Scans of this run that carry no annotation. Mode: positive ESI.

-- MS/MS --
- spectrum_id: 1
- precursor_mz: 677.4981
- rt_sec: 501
#1 480.248; 32
#2 503.242; 31
#3 549.285; 85
#4 575.265; 23
#5 593.276; 206
#6 594.280; 53
#7 608.299; 53
#8 649.303; 88
#9 650.307; 22
#10 677.498; 1000

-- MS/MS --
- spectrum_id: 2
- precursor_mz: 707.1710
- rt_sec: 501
#1 223.046; 38
#2 299.051; 35
#3 301.048; 30
#4 355.061; 64
#5 356.061; 53
#6 357.059; 86
#7 359.019; 26
#8 361.018; 33
#9 431.082; 25
#10 707.171; 1000

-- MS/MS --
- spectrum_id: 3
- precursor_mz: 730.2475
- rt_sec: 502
#1 129.074; 82
#2 236.133; 191
#3 311.246; 290
#4 312.250; 80
#5 355.060; 109
#6 468.327; 161
#7 496.360; 359
#8 497.364; 103
#9 547.470; 83
#10 728.549; 1000

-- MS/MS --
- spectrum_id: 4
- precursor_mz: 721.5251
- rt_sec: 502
#1 115.057; 12
#2 486.340; 5
#3 514.371; 5
#4 703.601; 15
#5 704.602; 8
#6 708.581; 6
#7 718.551; 7
#8 721.525; 1000

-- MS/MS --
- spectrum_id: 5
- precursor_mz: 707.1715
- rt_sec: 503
#1 223.046; 50
#2 284.996; 33
#3 299.050; 40
#4 301.048; 40
#5 355.061; 71
#6 356.062; 62
#7 357.059; 92
#8 358.060; 29
#9 361.018; 40
#10 707.172; 1000

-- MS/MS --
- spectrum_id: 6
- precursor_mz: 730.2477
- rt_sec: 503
#1 236.133; 165
#2 285.229; 77
#3 311.246; 156
#4 468.328; 135
#5 496.360; 301
#6 497.363; 81
#7 708.582; 88
#8 709.582; 101
#9 727.592; 87
#10 728.549; 1000

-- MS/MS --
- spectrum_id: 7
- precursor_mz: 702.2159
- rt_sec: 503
#1 223.046; 432
#2 284.996; 299
#3 299.049; 471
#4 355.061; 1000
#5 356.061; 390
#6 357.059; 205
#7 359.019; 457
#8 371.093; 268
#9 429.083; 243
#10 700.468; 507

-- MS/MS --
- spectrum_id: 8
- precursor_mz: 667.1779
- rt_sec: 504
#1 149.020; 238
#2 167.032; 197
#3 225.025; 266
#4 239.078; 259
#5 284.996; 205
#6 341.007; 311
#7 355.060; 296
#8 359.020; 1000
#9 360.019; 332
#10 429.083; 268

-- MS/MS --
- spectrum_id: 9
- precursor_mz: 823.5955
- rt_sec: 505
#1 184.052; 1000
#2 821.523; 40
#3 823.596; 813

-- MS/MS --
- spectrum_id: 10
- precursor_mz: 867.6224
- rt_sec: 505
#1 184.052; 13
#2 864.619; 6
#3 865.620; 10
#4 867.622; 1000

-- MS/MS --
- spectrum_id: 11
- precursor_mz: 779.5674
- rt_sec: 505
#1 184.052; 419
#2 185.055; 20
#3 313.263; 60
#4 494.344; 13
#5 520.361; 16
#6 758.596; 34
#7 759.600; 21
#8 776.603; 19
#9 777.570; 16
#10 779.569; 1000

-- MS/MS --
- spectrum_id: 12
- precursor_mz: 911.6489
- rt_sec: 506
#1 184.052; 7
#2 493.453; 6
#3 892.655; 11
#4 908.654; 7
#5 909.656; 18
#6 911.649; 1000

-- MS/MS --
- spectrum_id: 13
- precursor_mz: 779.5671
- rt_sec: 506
#1 184.052; 448
#2 185.055; 26
#3 285.208; 15
#4 313.262; 109
#5 314.266; 26
#6 520.361; 19
#7 758.595; 36
#8 759.599; 23
#9 776.604; 22
#10 779.568; 1000

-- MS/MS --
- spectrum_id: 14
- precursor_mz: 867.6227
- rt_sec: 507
#1 184.053; 17
#2 864.662; 5
#3 865.625; 13
#4 867.622; 1000

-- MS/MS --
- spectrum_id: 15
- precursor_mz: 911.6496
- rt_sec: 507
#1 184.052; 9
#2 892.655; 19
#3 893.661; 11
#4 907.686; 6
#5 908.656; 11
#6 909.656; 12
#7 911.649; 1000

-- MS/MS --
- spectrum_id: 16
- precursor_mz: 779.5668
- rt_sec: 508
#1 184.052; 488
#2 185.055; 25
#3 313.262; 123
#4 314.266; 25
#5 520.361; 19
#6 758.594; 37
#7 759.599; 23
#8 760.609; 15
#9 776.601; 19
#10 779.568; 1000

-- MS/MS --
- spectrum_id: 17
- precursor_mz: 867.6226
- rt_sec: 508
#1 184.052; 15
#2 865.631; 12
#3 867.622; 1000

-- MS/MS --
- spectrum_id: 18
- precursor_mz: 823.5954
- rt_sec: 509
#1 104.076; 10
#2 184.052; 297
#3 808.613; 26
#4 809.617; 9
#5 820.578; 26
#6 821.523; 39
#7 821.585; 25
#8 823.595; 1000

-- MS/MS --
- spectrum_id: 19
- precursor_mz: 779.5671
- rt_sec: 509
#1 184.052; 344
#2 185.055; 21
#3 313.262; 22
#4 758.597; 25
#5 759.599; 17
#6 760.609; 11
#7 776.604; 13
#8 779.569; 1000

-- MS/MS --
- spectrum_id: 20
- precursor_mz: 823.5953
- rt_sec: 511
#1 104.076; 11
#2 184.052; 254
#3 808.612; 32
#4 809.615; 14
#5 820.577; 36
#6 821.524; 21
#7 821.583; 31
#8 823.595; 1000

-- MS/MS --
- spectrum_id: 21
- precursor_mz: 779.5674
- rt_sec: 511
#1 184.052; 282
#2 185.055; 17
#3 313.262; 15
#4 758.595; 34
#5 759.599; 18
#6 760.609; 15
#7 776.603; 19
#8 777.580; 15
#9 779.568; 1000

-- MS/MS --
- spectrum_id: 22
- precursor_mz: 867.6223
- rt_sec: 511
#1 184.052; 61
#2 865.618; 9
#3 867.622; 1000

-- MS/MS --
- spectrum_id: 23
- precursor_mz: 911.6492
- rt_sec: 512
#1 184.053; 9
#2 285.228; 8
#3 313.262; 14
#4 892.657; 60
#5 893.659; 28
#6 894.662; 12
#7 907.691; 9
#8 908.654; 11
#9 909.645; 20
#10 911.649; 1000

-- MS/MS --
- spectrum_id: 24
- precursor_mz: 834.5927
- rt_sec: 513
#1 132.075; 22
#2 184.052; 133
#3 185.056; 23
#4 532.360; 23
#5 550.373; 27
#6 643.475; 13
#7 804.581; 22
#8 831.593; 19
#9 832.608; 21
#10 834.594; 1000

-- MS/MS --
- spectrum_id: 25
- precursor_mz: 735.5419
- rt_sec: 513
#1 115.057; 31
#2 129.075; 20
#3 184.052; 23
#4 260.223; 54
#5 365.305; 19
#6 717.614; 69
#7 718.618; 32
#8 732.563; 34
#9 733.546; 83
#10 735.542; 1000

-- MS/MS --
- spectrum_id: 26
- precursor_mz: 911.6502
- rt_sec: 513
#1 261.205; 21
#2 313.262; 41
#3 335.248; 31
#4 892.656; 118
#5 893.660; 67
#6 894.661; 17
#7 907.679; 14
#8 908.678; 33
#9 909.651; 40
#10 911.648; 1000

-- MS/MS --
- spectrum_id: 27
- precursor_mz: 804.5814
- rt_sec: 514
#1 184.052; 96
#2 236.133; 33
#3 305.200; 28
#4 502.350; 42
#5 520.361; 131
#6 521.365; 44
#7 784.612; 54
#8 801.613; 37
#9 802.633; 79
#10 804.582; 1000

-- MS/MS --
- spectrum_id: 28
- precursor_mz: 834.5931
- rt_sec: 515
#1 132.074; 24
#2 184.052; 125
#3 305.199; 26
#4 379.240; 20
#5 411.266; 20
#6 550.371; 28
#7 634.579; 30
#8 804.583; 30
#9 832.612; 21
#10 834.592; 1000

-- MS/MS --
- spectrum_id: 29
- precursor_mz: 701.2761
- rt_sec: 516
#1 236.133; 452
#2 450.317; 121
#3 454.349; 150
#4 468.328; 442
#5 472.360; 1000
#6 473.363; 205
#7 614.266; 240
#8 615.269; 99
#9 616.262; 93
#10 701.275; 224

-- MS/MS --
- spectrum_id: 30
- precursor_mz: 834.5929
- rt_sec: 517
#1 184.052; 147
#2 311.247; 35
#3 550.370; 27
#4 634.578; 25
#5 804.582; 58
#6 805.589; 33
#7 831.588; 29
#8 832.568; 38
#9 832.623; 39
#10 834.593; 1000

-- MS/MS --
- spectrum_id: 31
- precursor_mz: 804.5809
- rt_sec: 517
#1 184.052; 93
#2 236.132; 15
#3 502.350; 32
#4 520.361; 70
#5 521.365; 24
#6 784.611; 37
#7 785.617; 19
#8 801.609; 15
#9 802.626; 26
#10 804.581; 1000

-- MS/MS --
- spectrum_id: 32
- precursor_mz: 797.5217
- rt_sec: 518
#1 184.052; 58
#2 311.246; 20
#3 495.290; 148
#4 496.294; 48
#5 543.291; 57
#6 782.596; 34
#7 784.611; 48
#8 794.596; 48
#9 795.593; 29
#10 797.522; 1000

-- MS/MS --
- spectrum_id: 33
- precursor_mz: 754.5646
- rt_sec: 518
#1 184.051; 86
#2 236.133; 54
#3 474.375; 47
#4 496.359; 83
#5 734.596; 374
#6 735.599; 177
#7 736.604; 46
#8 751.594; 132
#9 752.605; 98
#10 754.565; 1000

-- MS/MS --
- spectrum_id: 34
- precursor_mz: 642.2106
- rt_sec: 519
#1 223.046; 212
#2 237.062; 729
#3 238.064; 160
#4 284.996; 302
#5 299.049; 398
#6 355.060; 1000
#7 356.061; 341
#8 357.058; 175
#9 359.019; 203
#10 640.445; 425

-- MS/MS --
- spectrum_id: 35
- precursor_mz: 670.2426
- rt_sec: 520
#1 115.057; 273
#2 237.062; 365
#3 239.078; 399
#4 284.995; 280
#5 299.049; 415
#6 355.060; 1000
#7 356.062; 360
#8 359.020; 614
#9 667.539; 792
#10 668.582; 884

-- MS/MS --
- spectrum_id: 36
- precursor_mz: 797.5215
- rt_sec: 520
#1 184.052; 232
#2 493.273; 83
#3 495.290; 85
#4 545.307; 43
#5 782.597; 90
#6 784.613; 170
#7 793.589; 70
#8 794.590; 212
#9 795.591; 109
#10 797.522; 1000

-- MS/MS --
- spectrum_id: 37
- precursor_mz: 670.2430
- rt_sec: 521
#1 115.057; 459
#2 237.061; 526
#3 239.077; 578
#4 299.048; 420
#5 355.060; 754
#6 359.020; 498
#7 667.445; 388
#8 667.538; 1000
#9 668.552; 502
#10 668.575; 500

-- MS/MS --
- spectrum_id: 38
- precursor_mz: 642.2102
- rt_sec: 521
#1 223.046; 232
#2 237.063; 826
#3 281.037; 168
#4 284.996; 378
#5 299.050; 520
#6 355.061; 1000
#7 356.062; 364
#8 357.060; 193
#9 359.019; 250
#10 640.446; 893

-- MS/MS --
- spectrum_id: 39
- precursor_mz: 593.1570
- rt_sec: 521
#1 115.057; 896
#2 239.078; 256
#3 266.985; 229
#4 281.038; 242
#5 284.997; 630
#6 299.050; 730
#7 337.273; 401
#8 355.061; 1000
#9 355.286; 298
#10 356.061; 261

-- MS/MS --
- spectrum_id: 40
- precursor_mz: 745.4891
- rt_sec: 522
#1 341.068; 9
#2 349.189; 144
#3 350.193; 32
#4 373.095; 33
#5 405.122; 14
#6 419.270; 31
#7 489.243; 109
#8 490.246; 32
#9 713.462; 13
#10 745.489; 1000

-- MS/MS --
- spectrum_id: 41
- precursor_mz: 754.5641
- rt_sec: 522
#1 184.052; 138
#2 236.133; 30
#3 449.151; 40
#4 496.359; 30
#5 734.597; 209
#6 735.600; 107
#7 736.602; 29
#8 751.594; 155
#9 752.600; 94
#10 754.565; 1000

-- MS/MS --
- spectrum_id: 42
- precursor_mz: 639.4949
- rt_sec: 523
#1 115.057; 340
#2 145.035; 607
#3 237.063; 491
#4 237.204; 1000
#5 238.208; 278
#6 266.233; 655
#7 294.230; 633
#8 355.061; 608
#9 381.268; 334
#10 639.499; 269

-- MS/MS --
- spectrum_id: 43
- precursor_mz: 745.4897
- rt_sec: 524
#1 184.052; 54
#2 313.262; 61
#3 349.189; 195
#4 489.241; 140
#5 490.246; 51
#6 534.521; 67
#7 730.598; 69
#8 742.564; 55
#9 743.561; 60
#10 745.490; 1000

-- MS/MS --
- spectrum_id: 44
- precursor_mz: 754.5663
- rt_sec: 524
#1 184.052; 135
#2 257.210; 46
#3 274.240; 26
#4 474.374; 33
#5 734.595; 204
#6 735.599; 116
#7 750.588; 28
#8 751.594; 242
#9 752.599; 117
#10 754.564; 1000

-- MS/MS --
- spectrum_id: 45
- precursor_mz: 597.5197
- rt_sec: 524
#1 115.057; 1000
#2 116.041; 170
#3 252.216; 220
#4 280.213; 298
#5 298.225; 556
#6 316.237; 556
#7 337.275; 590
#8 338.262; 279
#9 355.286; 423
#10 597.519; 500

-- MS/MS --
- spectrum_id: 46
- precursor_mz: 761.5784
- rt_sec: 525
#1 115.057; 35
#2 184.052; 156
#3 460.395; 48
#4 742.602; 115
#5 743.605; 51
#6 745.510; 42
#7 758.568; 48
#8 759.495; 37
#9 759.576; 36
#10 761.578; 1000

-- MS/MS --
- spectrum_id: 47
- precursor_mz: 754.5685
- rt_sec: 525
#1 184.052; 156
#2 236.133; 49
#3 257.211; 73
#4 512.356; 46
#5 513.359; 48
#6 734.594; 201
#7 735.598; 112
#8 751.593; 349
#9 752.600; 187
#10 754.565; 1000

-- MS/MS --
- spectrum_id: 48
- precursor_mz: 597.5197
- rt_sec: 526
#1 115.057; 1000
#2 116.041; 154
#3 324.278; 782
#4 337.275; 433
#5 338.264; 213
#6 342.290; 186
#7 355.286; 319
#8 562.518; 206
#9 580.529; 260
#10 597.519; 415

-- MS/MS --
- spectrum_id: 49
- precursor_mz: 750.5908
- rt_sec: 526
#1 184.052; 113
#2 236.133; 73
#3 474.375; 86
#4 512.355; 218
#5 734.597; 170
#6 735.599; 80
#7 747.503; 211
#8 748.509; 113
#9 748.576; 97
#10 750.591; 1000

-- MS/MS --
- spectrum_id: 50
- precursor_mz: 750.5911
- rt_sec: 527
#1 184.052; 110
#2 236.133; 95
#3 474.375; 115
#4 512.356; 231
#5 513.358; 73
#6 734.596; 158
#7 747.505; 155
#8 748.510; 80
#9 748.576; 86
#10 750.591; 1000

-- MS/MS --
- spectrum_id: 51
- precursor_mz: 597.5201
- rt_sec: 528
#1 115.058; 1000
#2 310.263; 499
#3 324.278; 608
#4 337.276; 424
#5 338.260; 198
#6 351.294; 180
#7 355.286; 360
#8 562.518; 255
#9 580.527; 256
#10 597.520; 503

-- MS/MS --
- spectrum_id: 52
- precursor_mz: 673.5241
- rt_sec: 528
#1 115.056; 24
#2 184.052; 23
#3 421.261; 30
#4 435.277; 41
#5 588.459; 43
#6 669.969; 235
#7 670.470; 181
#8 670.973; 60
#9 671.507; 58
#10 673.524; 1000

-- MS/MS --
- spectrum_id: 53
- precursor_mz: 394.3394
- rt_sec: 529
#1 134.069; 134
#2 135.074; 15
#3 322.243; 29
#4 323.249; 41
#5 324.254; 9
#6 394.340; 1000

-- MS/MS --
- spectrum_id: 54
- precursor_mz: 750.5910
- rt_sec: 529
#1 184.052; 101
#2 236.133; 70
#3 474.375; 101
#4 512.356; 221
#5 513.359; 75
#6 665.478; 45
#7 734.596; 94
#8 735.598; 52
#9 748.576; 58
#10 750.591; 1000

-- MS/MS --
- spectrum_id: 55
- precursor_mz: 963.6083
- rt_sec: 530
#1 379.241; 27
#2 600.257; 27
#3 659.358; 68
#4 687.264; 101
#5 688.269; 27
#6 863.599; 33
#7 947.559; 33
#8 961.602; 30
#9 961.662; 32
#10 963.608; 1000

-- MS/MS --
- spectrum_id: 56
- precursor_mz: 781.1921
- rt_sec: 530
#1 184.052; 286
#2 223.046; 49
#3 299.050; 68
#4 355.061; 130
#5 356.061; 97
#6 357.059; 130
#7 359.019; 46
#8 361.018; 42
#9 373.090; 44
#10 781.191; 1000

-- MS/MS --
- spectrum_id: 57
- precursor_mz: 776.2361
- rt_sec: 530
#1 184.052; 338
#2 223.046; 289
#3 284.997; 208
#4 299.050; 406
#5 355.061; 1000
#6 356.062; 369
#7 357.059; 201
#8 359.020; 351
#9 371.093; 327
#10 429.082; 248

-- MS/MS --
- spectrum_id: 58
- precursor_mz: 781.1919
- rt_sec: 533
#1 184.052; 323
#2 223.046; 79
#3 299.050; 122
#4 355.061; 193
#5 356.061; 158
#6 357.059; 200
#7 359.020; 79
#8 361.016; 72
#9 760.609; 80
#10 781.191; 1000

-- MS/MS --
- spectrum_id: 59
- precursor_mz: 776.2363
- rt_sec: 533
#1 184.052; 391
#2 223.046; 270
#3 284.996; 199
#4 299.049; 417
#5 355.061; 1000
#6 356.062; 330
#7 359.019; 358
#8 371.093; 278
#9 429.082; 213
#10 773.522; 214

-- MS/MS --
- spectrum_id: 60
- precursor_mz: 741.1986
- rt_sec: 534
#1 149.020; 309
#2 167.033; 294
#3 239.078; 325
#4 281.038; 320
#5 299.049; 1000
#6 300.050; 257
#7 359.019; 559
#8 415.031; 214
#9 439.240; 226
#10 739.598; 224

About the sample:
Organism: Rivulariaceae (cyanobacteria)
MS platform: maXis
Study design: Extracts and solid-phase extraction (SPE) fractions of cyanobacteria (Rivulariaceae) were analysed by LC-MS/MS for molecular networking. The runs include crude extracts, SPE fractions, methanol blanks and QC samples; no treatment comparison is designed.
Preparation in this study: Cyanobacteria extracts and SPE fractions; UltiMate 3000 UPLC, Kinetex 1.7 um C18 column (50x2.1 mm), maXis Impact HD Q-TOF, ESI.
Method: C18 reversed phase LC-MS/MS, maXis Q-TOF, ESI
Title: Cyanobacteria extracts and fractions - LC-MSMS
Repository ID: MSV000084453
